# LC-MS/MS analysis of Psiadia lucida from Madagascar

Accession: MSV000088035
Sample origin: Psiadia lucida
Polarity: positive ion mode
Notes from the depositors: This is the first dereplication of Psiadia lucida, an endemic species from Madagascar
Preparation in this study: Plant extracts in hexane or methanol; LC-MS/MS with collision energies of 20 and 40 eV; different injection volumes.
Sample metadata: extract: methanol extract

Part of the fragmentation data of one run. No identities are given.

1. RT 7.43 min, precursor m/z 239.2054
**strong** 121.101 119.085 109.101 107.085 105.070 95.085 93.069 91.054 81.070 79.054 69.070 67.054 56.965 55.054

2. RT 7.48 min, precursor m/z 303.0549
**strong** 145.101 133.101 121.101 119.086 109.101 107.085 105.069 95.085 95.050 93.070 91.054 81.070 79.054 55.055

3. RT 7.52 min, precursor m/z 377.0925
**strong** 347.039 332.016 119.090 118.086
**weak** 363.067 362.064 348.043 344.053 333.019 329.028 319.044 201.003 120.091 59.073

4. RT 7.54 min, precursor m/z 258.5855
**strong** 138.991 133.100 119.086 107.085 105.070 95.086 93.069 91.054 81.070 79.054 69.070 67.054 56.965 55.054

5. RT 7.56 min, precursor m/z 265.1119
**strong** 190.063 156.057 155.060 145.064 138.991 119.085 117.070 115.054 107.085 105.069 93.070 91.054 56.965 55.054

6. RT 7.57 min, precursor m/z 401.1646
**strong** 171.138 163.039 137.059 135.045 131.085 123.045 119.087 93.069 91.054 81.070 57.070
**weak** 175.076 147.117 145.101

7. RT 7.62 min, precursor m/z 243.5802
**strong** 153.007 152.024 138.992 119.084 107.086 105.070 93.069 91.054 84.959 81.070 79.055 67.054 56.965 55.055

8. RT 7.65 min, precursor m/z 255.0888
**strong** 182.006 152.023 121.102 119.086 107.085 105.069 95.085 93.070 91.054 81.070 79.054 69.070 56.965 55.054

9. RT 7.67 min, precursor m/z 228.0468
**strong** 138.991 107.085 105.070 95.085 93.070 91.054 81.069 79.054 69.069 67.054 56.965 55.054 55.018 53.038

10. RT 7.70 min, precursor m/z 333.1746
**strong** 129.069 128.062 119.085 115.054 105.070 95.086 93.070 91.054 81.070 79.054 77.039 67.054 55.054 53.039

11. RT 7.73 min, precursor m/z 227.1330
**strong** 153.007 138.991 129.070 108.958 105.070 97.991 93.070 91.054 84.959 81.070 79.054 67.054 56.965 55.054

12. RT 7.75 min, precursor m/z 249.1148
**strong** 153.007 133.100 131.087 119.086 107.086 105.070 98.975 95.086 93.070 91.054 81.070 79.055 56.965 55.055

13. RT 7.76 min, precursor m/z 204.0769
**strong** 153.008 152.023 145.065 138.991 120.981 119.085 115.054 105.070 91.054 84.960 79.054 56.965 55.054
**weak** 117.070

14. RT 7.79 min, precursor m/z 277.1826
**strong** 219.056 194.021 138.992 133.102 131.085 119.086 105.070 91.054 84.959 81.070 79.054 67.054 56.965
**weak** 55.055

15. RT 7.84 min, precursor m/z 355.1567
**strong** 163.040 153.007 121.102 119.086 118.086 107.086 105.069 98.975 95.085 93.070 91.054 81.069 69.070 55.054

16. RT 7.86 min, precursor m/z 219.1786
**strong** 131.085 129.070 119.085 107.086 105.070 95.086 93.070 91.054 81.070 79.054 69.070 67.054 56.965 55.054

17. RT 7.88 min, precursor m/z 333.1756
**strong** 301.034 131.049 129.069 128.062 103.054 93.069 91.054 81.070 79.054 77.038 69.034 67.054 55.054 53.039

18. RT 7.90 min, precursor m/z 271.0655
**strong** 153.018 133.101 119.086 107.086 105.069 99.044 95.086 93.070 91.054 81.070 79.054 71.049 67.054 55.054

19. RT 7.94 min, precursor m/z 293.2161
**strong** 145.101 119.085 107.085 107.048 105.070 95.085 93.069 91.054 81.070 79.054 69.069 67.054 56.965 55.055

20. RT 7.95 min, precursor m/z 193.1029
**strong** 135.044 123.964 115.054 107.049 105.069 100.948 91.054 79.053 74.931 67.054 64.927 56.965 55.054 53.038

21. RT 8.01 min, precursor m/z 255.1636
**strong** 133.102 119.086 118.086 107.086 105.070 95.086 93.070 91.054 81.069 79.054 69.070 67.054 56.965 55.054

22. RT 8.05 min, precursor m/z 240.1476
**strong** 175.015 156.025 121.101 119.086 107.085 105.070 95.085 93.070 91.054 81.070 79.054 67.054 56.965 55.054

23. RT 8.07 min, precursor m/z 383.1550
**strong** 291.101 276.078 263.106 260.081 259.075 248.082 232.087 231.080 203.085 199.075 161.059 137.059
**weak** 277.085 220.088

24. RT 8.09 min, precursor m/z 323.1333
**strong** 163.039 153.007 145.028 135.043 121.102 119.086 107.085 105.070 93.070 91.054 81.070 79.054 67.054 55.054

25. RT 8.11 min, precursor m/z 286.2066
**strong** 147.117 145.102 133.101 131.085 119.085 107.085 105.069 95.086 93.070 91.054 81.069 79.054 56.965 55.054

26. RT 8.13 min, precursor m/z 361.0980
**strong** 287.117 269.106 247.085 229.074 153.008 128.062 107.086 105.069 98.975 91.055 81.070 79.054 67.054 55.054

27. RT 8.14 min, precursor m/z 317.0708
**strong** 129.070 128.062 119.085 115.054 111.044 109.101 105.070 95.086 93.070 91.054 81.070 79.054 67.054 55.054

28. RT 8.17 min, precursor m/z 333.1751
**strong** 129.070 128.062 117.070 105.045 105.033 95.085 95.049 93.070 91.054 81.070 79.054 77.038 67.054 53.039

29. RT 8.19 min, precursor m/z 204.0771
**strong** 138.991 119.085 117.070 105.070 103.054 93.070 91.054 81.070 79.054 67.054 56.965 55.054 53.039
**weak** 115.054

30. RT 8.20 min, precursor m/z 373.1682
**strong** 163.038 145.028 135.045 121.101 109.101 107.086 105.070 95.086 93.070 91.054 89.039 81.069 79.054 67.054

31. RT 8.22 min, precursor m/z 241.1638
**strong** 165.070 155.085 153.070 141.070 129.069 128.062 117.070 115.054 105.070 91.054 79.054 67.054 56.965 55.054

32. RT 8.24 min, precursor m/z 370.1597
**strong** 163.039 135.117 135.043 121.101 119.086 109.101 107.086 105.070 95.086 93.069 91.054 81.069 79.054 55.054

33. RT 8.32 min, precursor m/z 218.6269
**strong** 131.085 128.062 119.085 117.069 107.085 105.070 93.070 91.054 81.070 79.054 69.070 67.054 56.965 55.054

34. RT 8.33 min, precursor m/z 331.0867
**strong** 165.070 153.069 153.007 128.062 115.054 107.085 105.070 93.070 91.054 81.070 79.054 77.038 67.054 55.054

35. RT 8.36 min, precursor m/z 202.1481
**strong** 105.070 91.054 73.065 73.052 72.044 59.049 57.033 55.054
**weak** 119.086 79.054 67.054 56.965 46.029 45.034

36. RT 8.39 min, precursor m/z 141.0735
**strong** 139.054 115.054 89.038 65.038 63.023
**weak** 116.058 113.039 102.046 91.054 87.023 75.023 74.015 62.015 51.023

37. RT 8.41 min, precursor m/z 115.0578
**strong** 115.055 108.958 89.038 65.039 63.023 55.934
**weak** 91.054 90.947 75.023 62.929 62.015 58.065 55.018 53.002

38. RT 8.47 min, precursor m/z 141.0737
**strong** 139.054 115.054 89.038 65.039 63.023
**weak** 116.057 113.039 102.046 91.054 87.023 75.023 74.015 62.015 51.023

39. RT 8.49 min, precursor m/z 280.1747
**strong** 182.097 168.081 165.069 142.066 141.070 130.066 128.063 115.054 105.069 91.054 81.070 79.054 67.054 56.965

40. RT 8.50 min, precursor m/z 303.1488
**strong** 167.034 159.116 119.085 115.055 107.085 105.070 95.086 93.070 91.054 81.070 69.070 67.054 56.965 55.054

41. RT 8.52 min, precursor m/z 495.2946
**strong** 362.270 313.133 177.008 163.039 159.117 153.007 141.069 134.996 121.102 107.085 98.976 93.069 91.054 81.071

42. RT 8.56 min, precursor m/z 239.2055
**strong** 189.128 178.078 165.070 153.070 152.062 141.070 129.070 128.062 115.054 105.070 91.054 81.070 79.054 67.054

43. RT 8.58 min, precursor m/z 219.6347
**strong** 178.077 165.070 128.062 119.086 115.054 105.070 95.085 93.070 91.054 81.070 79.054 67.054 56.965 55.054

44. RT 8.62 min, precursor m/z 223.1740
**strong** 205.100 191.086 179.084 178.078 165.070 152.062 141.070 128.061 115.054 105.070 91.054 79.054 67.054 55.054

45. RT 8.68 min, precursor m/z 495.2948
**strong** 163.039 133.101 93.070 83.085 81.070 79.054 67.054 55.054 55.018
**weak** 241.100 105.070 95.086 91.054 69.070

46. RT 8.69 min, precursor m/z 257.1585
**strong** 153.007 141.070 129.069 128.062 115.054 105.070 98.975 93.070 91.054 81.070 79.054 67.054 56.965 55.054

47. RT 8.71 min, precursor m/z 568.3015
**strong** 163.038 95.085
**weak** 291.085 164.044 159.117 145.100 135.045 131.049 118.087 107.086 105.070 97.065 91.054 81.070

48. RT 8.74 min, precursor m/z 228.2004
**strong** 128.062 95.085 91.054 81.070 79.054 69.070 67.054 56.965 55.054
**weak** 153.007 115.054 105.070 93.070 57.070

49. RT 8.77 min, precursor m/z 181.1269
**strong** 108.958 105.070 91.054 79.054 56.965 55.054
**weak** 126.969 115.054 110.996 93.070 81.070 77.038 67.054 53.039

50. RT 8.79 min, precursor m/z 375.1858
**strong** 295.158 153.008 147.116 121.102 119.086 115.054 107.085 105.070 95.086 93.070 91.054 81.070 79.054 67.054

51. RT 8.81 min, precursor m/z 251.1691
**strong** 152.023 133.102 119.085 107.086 105.070 97.991 95.085 93.069 91.054 81.070 79.054 67.054 56.965 55.054

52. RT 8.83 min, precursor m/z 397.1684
**strong** 179.085 178.078 167.085 166.076 165.070 153.070 152.062 129.069 128.063 115.054 105.070 91.054 79.054 67.054

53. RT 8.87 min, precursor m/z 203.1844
**strong** 123.117 107.086 105.070 95.085 93.070 91.054 81.070 79.054 69.070 67.054 56.965 55.054
**weak** 77.038 53.039

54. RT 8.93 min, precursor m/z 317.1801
**strong** 153.069 141.070 129.069 128.062 118.086 115.054 105.070 93.069 91.054 81.070 79.054 67.054 55.054 55.018

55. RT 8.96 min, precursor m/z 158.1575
**strong** 141.069 129.070 128.063 126.969 125.983 115.054 108.959 105.045 97.008 91.054 79.055 74.931 70.065 56.965

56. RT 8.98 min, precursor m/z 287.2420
**strong** 167.034 133.101 121.101 119.086 115.055 107.086 105.070 95.085 91.054 81.070 79.054 69.069 67.054 55.054

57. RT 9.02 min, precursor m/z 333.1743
**strong** 165.070 129.070 128.062 115.054 105.070 103.054 93.070 91.054 81.070 79.054 67.054 55.054 55.018 53.039

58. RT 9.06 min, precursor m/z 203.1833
**strong** 145.101 131.085 119.085 117.070 105.070 95.085 93.070 91.054 81.070 79.054 67.054 56.965 55.054 53.039

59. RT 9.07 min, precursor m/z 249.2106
**strong** 153.007 134.996 128.061 116.986 105.070 98.975 91.054 81.069 79.053 75.023 67.054 59.049 56.965 55.054

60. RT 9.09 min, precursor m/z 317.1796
**strong** 301.065 300.062 141.069 129.069 128.062 118.086 115.054 105.070 93.069 91.054 81.069 79.054 67.054 55.054
